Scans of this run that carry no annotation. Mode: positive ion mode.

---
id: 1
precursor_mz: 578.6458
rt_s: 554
mz: [228.1194, 522.5901, 373.1126, 518.0819, 214.9945, 576.3754, 377.2646, 523.5905, 576.5366, 300.9734, 494.9727, 382.9650, 236.0224, 351.2088, 282.2773, 537.0193, 481.4397, 411.0600, 325.3217, 174.0139, 542.4225, 329.1804, 355.9089, 521.3738, 447.3267, 326.9656, 411.1118, 134.0033]
height: [100, 52, 34, 31, 29, 29, 27, 26, 26, 23, 23, 23, 22, 22, 21, 21, 20, 20, 20, 19, 18, 17, 17, 17, 13, 12, 7, 6]

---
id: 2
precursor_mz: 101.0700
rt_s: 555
mz: [101.0705]
height: [100]

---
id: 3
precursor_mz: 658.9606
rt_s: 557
mz: [115.1124, 231.1954, 173.1563, 371.2408, 445.3177, 228.1262, 603.4110, 81.0333, 617.4331, 133.0861, 503.3450, 174.1550, 243.1818, 117.0594, 185.1375, 429.2735, 272.2010, 387.2673, 229.1238, 430.2737, 463.3676, 456.0085, 193.9086, 232.1925, 251.1855, 427.1269, 253.1124, 309.2237]
height: [100, 80, 48, 45, 39, 37, 36, 34, 33, 31, 31, 30, 29, 29, 29, 28, 28, 27, 27, 26, 26, 25, 24, 23, 23, 23, 23, 23]

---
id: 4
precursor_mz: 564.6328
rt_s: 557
mz: [564.6400, 282.2758, 228.1220, 357.0700, 256.8187, 395.0720, 230.0103, 562.4010, 355.9826, 464.1752, 281.2849, 349.1706, 561.4277, 560.3643, 188.9888, 310.2616, 285.9355, 340.3242, 562.4698, 561.3879, 310.3044, 371.2333, 539.7940, 546.4701, 517.3689, 408.9385, 367.1767, 300.2951]
height: [100, 19, 12, 8, 7, 6, 6, 6, 6, 5, 5, 5, 5, 5, 5, 4, 4, 4, 3, 3, 3, 3, 3, 2, 2, 2, 2, 2]

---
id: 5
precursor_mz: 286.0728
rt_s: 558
mz: [228.1210, 243.8817, 268.1441, 247.9430, 226.1147, 228.1902, 284.2440, 217.8878, 230.8736, 271.2292, 245.1394, 215.8845, 208.0105]
height: [100, 12, 9, 9, 8, 8, 8, 8, 8, 7, 7, 5, 4]

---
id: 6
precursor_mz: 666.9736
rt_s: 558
mz: [173.1546, 115.1131, 289.2368, 213.1535, 656.4966, 262.1968, 273.1670, 228.1234, 343.9882, 233.1708, 394.2920, 175.1447, 247.1665, 101.0998, 387.2337, 175.1177, 430.1169, 583.3749, 247.2081, 359.2519, 386.8189, 432.0648, 475.0259, 328.0330, 367.1913, 568.0961, 626.5702]
height: [100, 93, 36, 29, 29, 28, 24, 24, 24, 22, 21, 21, 20, 19, 19, 18, 17, 17, 16, 16, 15, 15, 15, 15, 15, 14, 14]

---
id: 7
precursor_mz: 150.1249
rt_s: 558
mz: [150.1285, 91.0535, 92.0597, 119.0976]
height: [100, 23, 20, 14]

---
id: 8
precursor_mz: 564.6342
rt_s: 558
mz: [564.6423, 282.2786, 228.1241, 310.3052, 409.4105, 312.3623, 131.9784, 309.3221, 423.1617, 310.2728, 540.7982, 562.1243, 321.0229, 281.2907, 360.0085, 271.1086, 377.0383, 562.4871, 264.2676, 298.3444, 309.2914, 487.3204, 503.9296, 316.9091, 149.0795, 389.0049, 299.3038, 420.8446]
height: [100, 24, 21, 19, 11, 10, 10, 10, 8, 8, 8, 8, 7, 7, 7, 7, 7, 7, 7, 6, 6, 6, 6, 5, 5, 5, 5, 5]

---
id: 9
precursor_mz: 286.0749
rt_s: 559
mz: [228.1221, 243.8918, 197.9849, 244.1205, 217.8851, 230.1226, 238.8902, 80.9475, 235.8919, 244.8833, 215.8645, 262.8743, 284.2959, 266.1633, 202.9955, 240.2072, 229.1350, 284.2766, 233.9026, 281.3268]
height: [100, 24, 19, 17, 17, 16, 12, 12, 12, 12, 12, 11, 10, 10, 10, 9, 9, 9, 8, 3]

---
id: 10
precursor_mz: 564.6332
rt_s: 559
mz: [228.1200, 310.3065, 330.8483, 282.2771, 301.2175, 264.2806, 548.5377, 299.3095, 311.3293, 520.6749, 277.9739, 561.5190, 213.9778, 423.9893, 292.2954, 336.7956, 511.3345, 301.2783, 229.1264, 327.3326, 309.3297, 227.1208, 283.2776, 482.9982, 229.0989, 518.1382, 281.2886, 360.9850]
height: [100, 81, 62, 56, 52, 45, 43, 31, 30, 30, 29, 29, 28, 28, 28, 28, 27, 26, 25, 25, 24, 23, 23, 23, 22, 22, 21, 21]

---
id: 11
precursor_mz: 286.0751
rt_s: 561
mz: [228.1206, 243.8818, 217.8812, 233.9188, 284.2754, 229.1504, 215.8935, 246.1430, 261.8949, 256.9136, 230.8662, 80.9842, 245.0354, 286.0752, 200.8561]
height: [100, 37, 32, 22, 19, 19, 17, 17, 16, 16, 16, 13, 12, 12, 3]

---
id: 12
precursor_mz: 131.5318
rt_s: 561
mz: [121.9719, 118.9482, 103.9580, 116.9717]
height: [100, 51, 49, 36]

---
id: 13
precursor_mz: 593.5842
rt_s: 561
mz: [310.3096, 309.3289, 228.1205, 311.3084, 327.3402, 591.4534, 507.7224, 258.0424, 233.1688, 138.1395, 355.0726, 468.8953, 553.9446, 553.4181, 97.1026, 389.1939, 208.0921, 591.3998, 310.2578, 312.3260, 359.9893, 433.2504, 590.4323, 577.4092, 174.8298, 578.4467, 315.9019, 330.0721]
height: [100, 41, 33, 33, 16, 8, 7, 7, 7, 7, 7, 7, 7, 7, 6, 6, 6, 5, 5, 5, 4, 4, 3, 3, 3, 3, 3, 3]

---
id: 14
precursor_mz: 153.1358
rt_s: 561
mz: [136.0898, 125.0700]
height: [100, 96]

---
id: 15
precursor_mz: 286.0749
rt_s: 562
mz: [228.1250, 80.9486, 226.1101, 229.1271, 174.8660, 261.8888, 245.8686, 202.8728, 263.8923, 231.8611, 225.1329]
height: [100, 19, 18, 15, 15, 15, 13, 12, 11, 10, 4]

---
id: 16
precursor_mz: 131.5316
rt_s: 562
mz: [111.0212, 121.9667, 120.0253, 103.9560]
height: [100, 75, 42, 14]

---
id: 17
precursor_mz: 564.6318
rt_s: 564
mz: [228.1299, 495.6882, 283.2840, 377.9812, 562.9289, 509.0419, 299.3070, 361.2277, 298.3465, 282.2829, 327.3276, 397.8145, 528.0347, 229.1243, 311.3049, 231.1650, 369.2571, 531.0850, 449.3909, 474.3941, 521.8005, 562.4141, 539.7936, 101.0622, 225.2253, 236.2334, 477.3992, 504.9852]
height: [100, 50, 43, 43, 42, 41, 37, 36, 35, 33, 33, 33, 33, 33, 32, 32, 32, 32, 31, 30, 29, 28, 27, 26, 25, 25, 25, 25]

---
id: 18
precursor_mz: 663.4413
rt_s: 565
mz: [495.2638, 439.2048, 551.3271, 383.1369, 552.3246, 607.4003, 228.1217, 496.2729, 328.0895, 327.0793, 440.2012, 204.1530, 301.1525, 455.2896, 552.2346, 384.1478, 539.4153, 318.7874, 282.2781, 609.4104, 251.0420, 337.2316, 359.2514, 605.3366, 361.0491, 608.3657, 385.1593, 209.1863]
height: [100, 58, 56, 41, 33, 30, 26, 25, 23, 22, 19, 16, 15, 13, 12, 12, 11, 11, 10, 10, 9, 9, 9, 9, 9, 9, 9, 8]

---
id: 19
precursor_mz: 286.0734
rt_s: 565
mz: [228.1201, 233.8978, 197.0013, 252.0380, 243.8867, 204.8621, 80.9474, 245.8822, 226.9928, 215.8890]
height: [100, 13, 8, 8, 7, 7, 7, 7, 6, 5]

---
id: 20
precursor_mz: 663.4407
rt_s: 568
mz: [495.2649, 439.2000, 552.3248, 551.3290, 607.3871, 383.1466, 327.0767, 496.2622, 251.0466, 608.4070, 440.2043, 228.1175, 273.1672, 625.4271, 384.1384, 229.1217, 115.0758, 309.1013, 536.3021, 221.0834, 299.3021, 436.2672, 607.4435, 115.0899, 288.0775, 506.8750, 559.5006, 328.0636]
height: [100, 64, 50, 48, 32, 26, 23, 21, 18, 17, 15, 12, 10, 9, 9, 8, 7, 6, 6, 6, 6, 6, 5, 5, 5, 5, 5, 5]

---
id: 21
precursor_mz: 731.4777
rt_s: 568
mz: [687.4393, 228.1160, 663.4558, 233.1842, 698.4358, 727.9897, 698.9966, 728.9451, 699.4838, 731.4759, 611.3971, 367.7544, 697.2101, 514.0584, 155.0426, 647.4354, 494.9686, 520.9163, 727.6550, 392.0525, 646.9696, 715.4638, 609.4254, 527.2435, 623.4387, 646.0558, 160.9904, 495.2614]
height: [100, 92, 62, 58, 54, 50, 49, 49, 47, 47, 43, 42, 40, 35, 34, 33, 33, 33, 33, 32, 32, 31, 30, 29, 29, 29, 29, 29]

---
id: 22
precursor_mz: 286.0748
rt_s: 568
mz: [228.1198, 263.8918, 273.0930, 101.0723, 236.2283, 139.0349, 214.1178, 262.9029, 177.9655, 202.8736, 243.8951, 80.9485, 229.1215, 261.9007, 284.2898, 280.9068, 232.8563, 225.0617, 262.0648, 267.7001, 214.1936, 216.8849]
height: [100, 51, 30, 26, 24, 23, 23, 22, 20, 20, 20, 19, 17, 17, 16, 15, 13, 10, 8, 8, 5, 5]

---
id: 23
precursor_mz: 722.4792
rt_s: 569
mz: [663.4555, 607.4209, 495.2737, 383.1420, 607.3903, 551.3238, 439.1988, 552.3406, 496.2639, 327.0689, 664.4490, 440.2084, 228.1141, 198.8621, 448.3113, 195.1477, 233.1757, 439.1683, 454.0729, 133.9823, 229.1082, 633.9774, 685.4421, 423.3507, 427.7397, 676.6224, 515.8799, 546.5020]
height: [100, 56, 56, 49, 48, 40, 40, 33, 30, 28, 26, 22, 21, 21, 21, 18, 17, 16, 16, 16, 16, 15, 15, 15, 14, 14, 14, 13]

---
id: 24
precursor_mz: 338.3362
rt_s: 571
mz: [321.3111, 279.2327, 142.1223, 257.2608, 336.2043, 327.3893, 303.3122, 109.1033, 278.0103, 322.3194, 214.0391, 298.0287, 303.0951, 228.1166, 180.0204]
height: [100, 47, 45, 40, 38, 37, 35, 33, 28, 26, 22, 22, 21, 17, 10]

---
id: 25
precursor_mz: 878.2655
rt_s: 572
mz: [299.0611, 247.0443, 816.2137, 846.0834, 619.3934, 101.0979, 216.1502, 115.0705, 243.9016, 753.4937, 405.2679, 649.4528, 339.1038, 431.2068, 650.7925, 834.0231, 861.0581, 447.2803, 697.5120, 665.4577, 769.4943, 837.0952, 419.2513, 723.9944, 383.2541, 669.0250, 735.4825, 838.9949]
height: [100, 90, 78, 76, 74, 73, 73, 72, 64, 64, 63, 62, 62, 57, 56, 56, 54, 53, 51, 50, 49, 49, 48, 48, 45, 44, 44, 44]

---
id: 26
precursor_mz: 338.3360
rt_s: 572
mz: [321.3220, 228.1178, 107.9668, 114.0939, 262.0727, 300.0274, 336.1849, 240.2386, 301.0755, 149.1323, 187.9858, 260.0342, 305.1119, 204.0135, 255.2456, 296.0103, 296.2908, 298.0352, 128.1409]
height: [100, 93, 71, 63, 55, 55, 55, 53, 49, 47, 46, 45, 42, 39, 39, 36, 34, 33, 28]

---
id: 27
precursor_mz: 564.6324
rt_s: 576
mz: [310.3173, 282.2805, 228.1232, 278.0563, 485.9169, 298.3453, 237.1108, 172.9774, 359.9928, 190.0109, 213.0553, 562.5981, 472.9065, 311.3157, 363.0402, 520.9886, 203.0180, 562.1458, 167.1029, 299.3508, 549.4840, 561.5167, 327.0832, 308.2834, 205.0195, 519.9929, 355.9946, 522.2898]
height: [100, 84, 67, 60, 58, 58, 56, 55, 53, 52, 52, 47, 46, 45, 44, 41, 39, 38, 36, 36, 35, 34, 33, 30, 30, 30, 29, 29]

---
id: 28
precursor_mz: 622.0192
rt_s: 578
mz: [560.8799, 264.2399, 619.4870, 165.0498, 536.1152, 117.0934, 613.7844, 289.9487, 598.9519, 183.0490, 468.8348, 542.3991, 558.0353, 250.9091, 496.7929, 224.9942, 619.4261, 290.8235, 569.5369, 341.9973, 331.9571, 413.9875, 504.3217, 558.8704, 612.9158, 419.0190, 475.9990, 379.9711]
height: [100, 97, 91, 78, 78, 77, 73, 69, 64, 63, 63, 63, 63, 62, 62, 60, 60, 59, 59, 56, 55, 55, 55, 55, 53, 50, 50, 48]

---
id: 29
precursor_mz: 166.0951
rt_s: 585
mz: [166.0985, 124.0853, 125.0863]
height: [100, 50, 31]

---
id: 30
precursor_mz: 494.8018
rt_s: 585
mz: [492.2722, 228.1249, 478.8400, 413.1015, 436.2090, 466.7820, 490.7825, 416.8080, 434.0199, 359.8398, 414.3298, 272.0808, 364.7775, 288.0785, 320.0139, 290.7697, 426.7967, 273.0449, 359.2467, 287.7922, 458.1208, 323.9240, 318.7825, 453.7943, 429.3709, 274.8012, 476.5190, 450.9788]
height: [100, 96, 90, 79, 75, 73, 71, 64, 63, 63, 61, 57, 56, 50, 48, 44, 44, 43, 41, 40, 40, 39, 37, 31, 29, 27, 17, 16]

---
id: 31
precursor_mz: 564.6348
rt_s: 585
mz: [564.6423, 282.2793, 310.3075, 449.0200, 175.9576, 341.2802, 299.3076, 262.0449, 316.9761, 228.1566, 520.9258, 327.3382, 501.0920, 527.3983, 213.0515, 403.1122, 226.1075, 351.9493, 561.5366, 228.1228, 311.3115, 389.9263, 325.0129, 561.4912, 472.8634, 322.0157, 284.2942, 330.8457]
height: [100, 31, 14, 13, 13, 10, 10, 10, 9, 9, 9, 9, 8, 8, 8, 7, 7, 7, 6, 6, 6, 6, 6, 6, 5, 5, 5, 5]

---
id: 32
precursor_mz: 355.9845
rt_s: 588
mz: [228.1205, 341.0971, 316.8672, 229.1277, 171.9908, 173.1338, 339.0665, 354.4088, 276.0520, 96.9178, 312.2517, 309.0702, 296.9798, 95.9393]
height: [100, 13, 12, 12, 11, 10, 10, 9, 9, 8, 7, 7, 6, 3]

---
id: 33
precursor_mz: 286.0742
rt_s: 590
mz: [228.1226, 284.3320, 169.0348, 229.1512, 158.9642, 244.8790, 184.1102, 216.8860, 159.9966, 220.8718, 243.8922, 198.1566, 229.1238, 228.1955]
height: [100, 37, 27, 20, 19, 18, 18, 16, 13, 12, 12, 10, 8, 5]

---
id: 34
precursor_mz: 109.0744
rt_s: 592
mz: [109.0751, 80.9365]
height: [100, 7]

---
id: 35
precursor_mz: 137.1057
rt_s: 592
mz: [137.1087, 79.0219]
height: [100, 11]

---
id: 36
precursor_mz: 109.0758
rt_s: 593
mz: [109.0769, 89.5055, 98.5104, 80.9399]
height: [100, 38, 18, 9]

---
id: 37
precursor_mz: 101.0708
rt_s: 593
mz: [101.0722, 84.0471, 83.0818]
height: [100, 8, 2]

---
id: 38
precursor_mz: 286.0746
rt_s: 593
mz: [228.1203, 80.9490, 183.0878, 112.8984, 245.8800, 284.0834, 284.1660, 241.2649, 261.9391, 227.2119, 261.8960]
height: [100, 25, 9, 7, 7, 7, 7, 6, 6, 5, 4]

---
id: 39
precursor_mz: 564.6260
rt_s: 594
mz: [562.3983, 282.2874, 382.9761, 282.3339, 559.3729, 311.3076, 561.5135, 213.1065, 562.2567, 561.4196, 400.1741, 228.1232, 369.1317, 387.2501, 381.3244, 297.3215, 296.9596, 520.7347, 561.5922, 478.8054, 521.0513, 247.1878, 378.9080, 547.3972, 520.8996, 327.3423, 374.7346, 213.0718]
height: [100, 96, 84, 77, 75, 74, 72, 70, 68, 68, 67, 59, 59, 58, 56, 45, 44, 44, 41, 39, 39, 37, 37, 37, 35, 33, 33, 31]

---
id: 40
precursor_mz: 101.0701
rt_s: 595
mz: [101.0716, 100.1138, 101.0337]
height: [100, 15, 2]

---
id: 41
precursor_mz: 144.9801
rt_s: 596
mz: [144.9823, 121.9665, 131.9628, 103.9560, 132.9619, 123.9661, 122.9677]
height: [100, 48, 32, 10, 1, 1, 1]

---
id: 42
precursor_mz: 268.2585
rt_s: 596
mz: [268.2606, 226.2530, 220.0234, 228.0254, 100.1112, 175.0928, 209.2296, 128.1474, 219.0176, 152.1493, 240.0113, 201.0063]
height: [100, 30, 24, 23, 21, 16, 15, 14, 8, 8, 7, 5]

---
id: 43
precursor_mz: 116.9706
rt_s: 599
mz: [116.9721, 104.0179, 113.9588, 98.9606, 97.9922, 104.9404, 108.9614]
height: [100, 71, 62, 60, 56, 44, 8]

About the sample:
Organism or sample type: Homo sapiens
Instrument: maXis
Preparation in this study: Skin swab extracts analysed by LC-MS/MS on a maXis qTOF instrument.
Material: skin swab extract
Project: skin swabs
